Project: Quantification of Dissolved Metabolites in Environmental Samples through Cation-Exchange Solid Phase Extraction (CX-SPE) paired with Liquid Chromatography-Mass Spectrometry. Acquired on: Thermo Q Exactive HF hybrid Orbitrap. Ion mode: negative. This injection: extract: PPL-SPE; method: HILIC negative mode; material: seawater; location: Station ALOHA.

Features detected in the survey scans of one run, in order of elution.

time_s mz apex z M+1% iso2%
868 185.083 1.5e5 - - -
868 119.061 1.4e5 - - -
868 228.089 1.3e5 - - -
868 142.040 1.1e5 - - -
868 135.067 1.0e5 - - -
868 141.000 1.0e5 - - -
868 255.100 7.7e4 - - -
868 229.085 7.3e4 - - -
868 239.105 7.2e4 - - -
868 117.045 7.1e4 - - -
868 176.082 7.0e4 - - -
868 155.036 6.9e4 - - -
868 215.094 6.0e4 - - -
868 269.116 5.2e4 - - -
868 192.077 4.7e4 - - -
868 215.069 4.6e4 - - -
868 201.089 4.5e4 - - -
868 230.068 4.5e4 - - -
868 141.030 4.5e4 - - -
868 109.051 4.3e4 - - -
868 168.041 4.2e4 - - -
868 170.072 3.9e4 - - -
869 61.027 6.2e4 - - -
870 69.008 1.2e5 - - -
870 61.017 9.8e4 - - -
871 166.062 1.3e5 - - -
871 84.019 9.7e4 - - -
871 200.058 6.9e4 - - -
871 170.047 5.9e4 - - -
871 241.085 5.6e4 - - -
871 155.046 4.5e4 - - -
871 123.067 4.4e4 - - -
871 137.071 4.0e4 - - -
871 160.070 3.8e4 - - -
872 202.073 1.7e5 - - -
872 216.089 1.5e5 - - -
872 144.020 4.3e4 - - -
872 220.084 4.1e4 - - -
872 112.051 4.1e4 - - -
872 119.035 3.7e4 - - -
